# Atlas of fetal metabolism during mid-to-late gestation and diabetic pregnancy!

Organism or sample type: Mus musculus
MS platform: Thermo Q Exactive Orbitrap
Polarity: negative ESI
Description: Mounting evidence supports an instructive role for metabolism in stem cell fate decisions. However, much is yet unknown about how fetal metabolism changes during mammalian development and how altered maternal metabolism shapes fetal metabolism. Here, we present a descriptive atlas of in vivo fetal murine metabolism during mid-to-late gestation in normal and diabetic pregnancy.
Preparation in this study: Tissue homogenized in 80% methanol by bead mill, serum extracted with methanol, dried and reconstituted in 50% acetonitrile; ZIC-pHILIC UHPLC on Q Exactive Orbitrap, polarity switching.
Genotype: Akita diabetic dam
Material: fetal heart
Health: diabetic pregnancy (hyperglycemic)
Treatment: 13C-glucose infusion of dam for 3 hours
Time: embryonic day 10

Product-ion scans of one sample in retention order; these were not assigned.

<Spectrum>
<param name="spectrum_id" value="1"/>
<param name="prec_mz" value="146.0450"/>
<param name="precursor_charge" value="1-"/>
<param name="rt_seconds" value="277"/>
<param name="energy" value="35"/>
<ions>
<Peak x="58.0286" i="235"/>
<Peak x="59.0127" i="56"/>
<Peak x="70.0284" i="58"/>
<Peak x="74.0235" i="292"/>
<Peak x="84.0443" i="188"/>
<Peak x="100.0394" i="86"/>
<Peak x="102.0184" i="73"/>
<Peak x="102.0550" i="969"/>
<Peak x="102.9708" i="51"/>
<Peak x="124.8525" i="57"/>
<Peak x="128.0346" i="85"/>
<Peak x="144.0445" i="62"/>
<Peak x="146.0450" i="999"/>
</ions>
</Spectrum>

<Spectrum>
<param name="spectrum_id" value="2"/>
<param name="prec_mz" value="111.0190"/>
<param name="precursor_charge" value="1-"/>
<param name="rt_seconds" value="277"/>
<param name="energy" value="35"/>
<ions>
<Peak x="81.8298" i="50"/>
<Peak x="111.0189" i="999"/>
</ions>
</Spectrum>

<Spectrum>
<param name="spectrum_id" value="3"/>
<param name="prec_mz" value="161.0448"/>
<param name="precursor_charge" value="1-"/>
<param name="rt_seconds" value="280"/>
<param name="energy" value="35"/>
<ions>
<Peak x="59.0128" i="139"/>
<Peak x="70.0285" i="216"/>
<Peak x="75.0077" i="353"/>
<Peak x="85.0282" i="210"/>
<Peak x="89.0233" i="418"/>
<Peak x="96.9652" i="394"/>
<Peak x="101.0235" i="485"/>
<Peak x="119.0244" i="999"/>
<Peak x="136.0058" i="219"/>
</ions>
</Spectrum>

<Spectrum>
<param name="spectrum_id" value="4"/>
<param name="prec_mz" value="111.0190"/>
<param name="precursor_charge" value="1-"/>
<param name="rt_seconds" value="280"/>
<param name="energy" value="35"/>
<ions>
<Peak x="53.1080" i="69"/>
<Peak x="56.1790" i="76"/>
<Peak x="68.9946" i="999"/>
<Peak x="75.8358" i="69"/>
<Peak x="91.2428" i="98"/>
<Peak x="103.3148" i="92"/>
<Peak x="103.4819" i="74"/>
</ions>
</Spectrum>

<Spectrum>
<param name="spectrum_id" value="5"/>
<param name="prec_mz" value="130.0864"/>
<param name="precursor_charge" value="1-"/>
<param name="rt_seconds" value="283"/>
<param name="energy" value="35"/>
<ions>
<Peak x="130.0455" i="14"/>
<Peak x="130.0864" i="999"/>
<Peak x="130.1217" i="13"/>
<Peak x="130.1323" i="7"/>
</ions>
</Spectrum>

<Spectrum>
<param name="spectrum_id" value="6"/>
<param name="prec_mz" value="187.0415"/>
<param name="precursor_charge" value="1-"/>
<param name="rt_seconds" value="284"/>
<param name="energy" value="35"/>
<ions>
<Peak x="61.9872" i="24"/>
<Peak x="71.0126" i="22"/>
<Peak x="101.0706" i="14"/>
<Peak x="114.0232" i="16"/>
<Peak x="115.0199" i="473"/>
<Peak x="125.0708" i="25"/>
<Peak x="125.0961" i="18"/>
<Peak x="127.0501" i="15"/>
<Peak x="143.0703" i="22"/>
<Peak x="143.1068" i="34"/>
<Peak x="187.0413" i="999"/>
</ions>
</Spectrum>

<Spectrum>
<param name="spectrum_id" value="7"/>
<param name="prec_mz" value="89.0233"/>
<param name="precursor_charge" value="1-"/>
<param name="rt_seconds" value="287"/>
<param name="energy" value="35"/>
<ions>
<Peak x="71.0127" i="23"/>
<Peak x="78.0753" i="6"/>
<Peak x="87.0075" i="24"/>
<Peak x="89.0233" i="999"/>
</ions>
</Spectrum>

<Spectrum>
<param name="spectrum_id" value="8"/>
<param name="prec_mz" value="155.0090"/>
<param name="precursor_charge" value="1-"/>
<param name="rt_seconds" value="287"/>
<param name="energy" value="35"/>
<ions>
<Peak x="111.0190" i="999"/>
</ions>
</Spectrum>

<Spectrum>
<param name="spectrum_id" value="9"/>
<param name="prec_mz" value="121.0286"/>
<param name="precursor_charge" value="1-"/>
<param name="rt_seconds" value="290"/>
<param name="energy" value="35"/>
<ions>
<Peak x="54.0041" i="13"/>
<Peak x="93.0336" i="66"/>
<Peak x="108.0205" i="17"/>
<Peak x="121.0286" i="999"/>
</ions>
</Spectrum>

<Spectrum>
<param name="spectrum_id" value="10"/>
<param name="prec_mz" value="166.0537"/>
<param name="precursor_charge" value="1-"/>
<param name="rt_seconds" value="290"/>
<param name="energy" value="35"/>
<ions>
<Peak x="79.9359" i="7"/>
<Peak x="79.9562" i="341"/>
<Peak x="80.9640" i="27"/>
<Peak x="166.0537" i="999"/>
</ions>
</Spectrum>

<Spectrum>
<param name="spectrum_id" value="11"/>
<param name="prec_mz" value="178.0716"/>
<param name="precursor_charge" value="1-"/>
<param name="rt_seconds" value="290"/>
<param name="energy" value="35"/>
<ions>
<Peak x="59.9840" i="21"/>
<Peak x="60.9919" i="999"/>
<Peak x="116.0707" i="62"/>
</ions>
</Spectrum>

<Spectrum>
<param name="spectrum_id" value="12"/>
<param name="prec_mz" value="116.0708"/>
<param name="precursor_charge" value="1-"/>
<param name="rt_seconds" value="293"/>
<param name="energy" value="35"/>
<ions>
<Peak x="50.8977" i="25"/>
<Peak x="59.9841" i="841"/>
<Peak x="62.0003" i="26"/>
<Peak x="72.0159" i="45"/>
<Peak x="72.0442" i="155"/>
<Peak x="74.0235" i="999"/>
<Peak x="86.0236" i="116"/>
<Peak x="98.0235" i="82"/>
<Peak x="116.0709" i="362"/>
</ions>
</Spectrum>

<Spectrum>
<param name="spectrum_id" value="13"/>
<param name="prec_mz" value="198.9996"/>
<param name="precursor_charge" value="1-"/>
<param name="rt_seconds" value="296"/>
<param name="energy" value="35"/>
<ions>
<Peak x="58.9927" i="201"/>
<Peak x="68.9945" i="301"/>
<Peak x="70.0286" i="68"/>
<Peak x="128.9959" i="999"/>
<Peak x="130.9912" i="21"/>
<Peak x="146.9868" i="153"/>
<Peak x="155.1074" i="29"/>
<Peak x="181.1336" i="20"/>
</ions>
</Spectrum>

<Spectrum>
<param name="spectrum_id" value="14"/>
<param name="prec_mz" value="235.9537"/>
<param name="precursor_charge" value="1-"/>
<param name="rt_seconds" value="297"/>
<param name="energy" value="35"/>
<ions>
<Peak x="61.9872" i="999"/>
<Peak x="220.1463" i="54"/>
<Peak x="221.1499" i="33"/>
</ions>
</Spectrum>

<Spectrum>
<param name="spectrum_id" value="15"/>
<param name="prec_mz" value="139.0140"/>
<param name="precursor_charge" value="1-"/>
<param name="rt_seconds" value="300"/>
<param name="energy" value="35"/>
<ions>
<Peak x="67.0290" i="88"/>
<Peak x="95.0000" i="20"/>
<Peak x="95.0240" i="999"/>
</ions>
</Spectrum>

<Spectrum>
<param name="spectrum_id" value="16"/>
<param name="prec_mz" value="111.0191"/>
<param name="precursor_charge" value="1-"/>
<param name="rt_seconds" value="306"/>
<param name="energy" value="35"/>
<ions>
<Peak x="50.2537" i="20"/>
<Peak x="57.8733" i="20"/>
<Peak x="67.0290" i="118"/>
<Peak x="68.0129" i="46"/>
<Peak x="91.2429" i="29"/>
<Peak x="111.0190" i="999"/>
</ions>
</Spectrum>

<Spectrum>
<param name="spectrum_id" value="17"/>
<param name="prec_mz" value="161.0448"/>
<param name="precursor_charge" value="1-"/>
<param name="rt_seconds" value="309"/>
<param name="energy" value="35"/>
<ions>
<Peak x="52.8951" i="80"/>
<Peak x="59.9861" i="119"/>
<Peak x="60.0374" i="87"/>
<Peak x="61.0105" i="96"/>
<Peak x="61.9869" i="186"/>
<Peak x="73.0281" i="195"/>
<Peak x="96.9652" i="174"/>
<Peak x="101.0235" i="393"/>
<Peak x="113.0234" i="140"/>
<Peak x="119.0242" i="999"/>
</ions>
</Spectrum>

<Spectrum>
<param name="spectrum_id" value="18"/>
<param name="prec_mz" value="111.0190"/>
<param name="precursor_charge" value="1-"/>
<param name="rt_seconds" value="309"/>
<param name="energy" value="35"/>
<ions>
<Peak x="63.0630" i="93"/>
<Peak x="68.9946" i="999"/>
<Peak x="85.0283" i="200"/>
<Peak x="86.8834" i="121"/>
<Peak x="109.1302" i="105"/>
</ions>
</Spectrum>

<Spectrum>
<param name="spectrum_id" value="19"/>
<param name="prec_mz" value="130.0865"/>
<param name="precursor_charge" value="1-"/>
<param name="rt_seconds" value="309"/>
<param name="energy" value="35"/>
<ions>
<Peak x="69.0334" i="8"/>
<Peak x="86.0233" i="11"/>
<Peak x="86.0600" i="31"/>
<Peak x="112.0394" i="19"/>
<Peak x="113.0232" i="10"/>
<Peak x="130.0863" i="999"/>
</ions>
</Spectrum>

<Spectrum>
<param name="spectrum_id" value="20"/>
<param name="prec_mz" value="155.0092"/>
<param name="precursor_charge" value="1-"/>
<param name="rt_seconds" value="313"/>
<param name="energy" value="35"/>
<ions>
<Peak x="111.0190" i="999"/>
<Peak x="137.9824" i="24"/>
<Peak x="155.0094" i="33"/>
</ions>
</Spectrum>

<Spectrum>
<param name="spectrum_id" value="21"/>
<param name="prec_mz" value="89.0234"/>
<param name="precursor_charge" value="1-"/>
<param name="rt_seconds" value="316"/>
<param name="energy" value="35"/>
<ions>
<Peak x="56.9543" i="117"/>
<Peak x="59.0127" i="381"/>
<Peak x="73.9303" i="118"/>
<Peak x="74.9896" i="999"/>
<Peak x="75.9613" i="152"/>
</ions>
</Spectrum>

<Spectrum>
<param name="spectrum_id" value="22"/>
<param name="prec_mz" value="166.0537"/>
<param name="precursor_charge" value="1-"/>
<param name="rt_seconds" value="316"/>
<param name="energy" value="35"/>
<ions>
<Peak x="79.9562" i="347"/>
<Peak x="80.9641" i="35"/>
<Peak x="166.0536" i="999"/>
</ions>
</Spectrum>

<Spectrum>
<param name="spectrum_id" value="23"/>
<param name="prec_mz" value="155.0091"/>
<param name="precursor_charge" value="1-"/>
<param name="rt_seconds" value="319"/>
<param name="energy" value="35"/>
<ions>
<Peak x="59.0121" i="132"/>
<Peak x="90.9702" i="539"/>
<Peak x="112.0223" i="836"/>
<Peak x="113.0256" i="955"/>
<Peak x="113.0345" i="386"/>
<Peak x="113.0597" i="999"/>
<Peak x="114.0189" i="173"/>
</ions>
</Spectrum>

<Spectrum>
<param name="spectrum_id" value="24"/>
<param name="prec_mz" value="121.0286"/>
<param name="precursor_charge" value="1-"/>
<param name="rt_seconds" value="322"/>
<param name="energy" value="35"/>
<ions>
<Peak x="68.0545" i="12"/>
<Peak x="93.0333" i="52"/>
<Peak x="108.0207" i="19"/>
<Peak x="119.0415" i="15"/>
<Peak x="121.0285" i="999"/>
</ions>
</Spectrum>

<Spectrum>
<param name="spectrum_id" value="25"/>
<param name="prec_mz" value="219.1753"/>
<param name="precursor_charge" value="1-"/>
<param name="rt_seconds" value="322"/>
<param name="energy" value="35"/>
<ions>
<Peak x="219.0949" i="12"/>
<Peak x="219.1319" i="5"/>
<Peak x="219.1409" i="10"/>
<Peak x="219.1754" i="999"/>
<Peak x="219.2197" i="7"/>
<Peak x="219.2458" i="5"/>
<Peak x="219.2683" i="12"/>
</ions>
</Spectrum>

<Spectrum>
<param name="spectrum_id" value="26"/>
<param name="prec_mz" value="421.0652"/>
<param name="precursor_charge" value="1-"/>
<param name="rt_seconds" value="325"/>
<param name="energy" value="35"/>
<ions>
<Peak x="62.9629" i="151"/>
<Peak x="80.9734" i="24"/>
<Peak x="199.0373" i="999"/>
</ions>
</Spectrum>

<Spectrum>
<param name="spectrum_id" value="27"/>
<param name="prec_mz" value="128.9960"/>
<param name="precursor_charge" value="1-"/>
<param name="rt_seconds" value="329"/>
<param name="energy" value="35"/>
<ions>
<Peak x="58.0366" i="150"/>
<Peak x="58.9926" i="136"/>
<Peak x="59.9959" i="212"/>
<Peak x="68.0211" i="309"/>
<Peak x="69.0334" i="254"/>
<Peak x="71.0705" i="157"/>
<Peak x="86.0601" i="999"/>
<Peak x="107.9117" i="149"/>
<Peak x="112.0395" i="985"/>
</ions>
</Spectrum>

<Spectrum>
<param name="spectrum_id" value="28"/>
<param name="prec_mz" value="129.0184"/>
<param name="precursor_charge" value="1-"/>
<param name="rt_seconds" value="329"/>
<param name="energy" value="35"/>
<ions>
<Peak x="55.0176" i="27"/>
<Peak x="57.0334" i="442"/>
<Peak x="58.0287" i="20"/>
<Peak x="58.9927" i="999"/>
<Peak x="67.0177" i="962"/>
<Peak x="68.9946" i="849"/>
<Peak x="71.0127" i="44"/>
<Peak x="83.0125" i="56"/>
<Peak x="85.0284" i="244"/>
<Peak x="129.0179" i="100"/>
</ions>
</Spectrum>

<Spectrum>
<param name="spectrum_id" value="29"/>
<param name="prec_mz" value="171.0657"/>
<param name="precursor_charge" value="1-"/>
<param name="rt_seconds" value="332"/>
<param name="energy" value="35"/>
<ions>
<Peak x="58.0286" i="92"/>
<Peak x="87.0553" i="36"/>
<Peak x="96.0078" i="54"/>
<Peak x="102.9555" i="52"/>
<Peak x="111.0440" i="39"/>
<Peak x="111.0553" i="102"/>
<Peak x="111.0807" i="100"/>
<Peak x="120.9664" i="42"/>
<Peak x="127.0508" i="39"/>
<Peak x="129.0911" i="285"/>
<Peak x="147.0560" i="40"/>
<Peak x="154.9469" i="999"/>
<Peak x="154.9592" i="148"/>
<Peak x="155.0453" i="210"/>
</ions>
</Spectrum>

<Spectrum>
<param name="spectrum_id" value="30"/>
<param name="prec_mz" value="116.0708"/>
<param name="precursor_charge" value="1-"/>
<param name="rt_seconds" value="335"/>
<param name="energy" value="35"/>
<ions>
<Peak x="72.0441" i="11"/>
<Peak x="98.0236" i="12"/>
<Peak x="116.0708" i="999"/>
</ions>
</Spectrum>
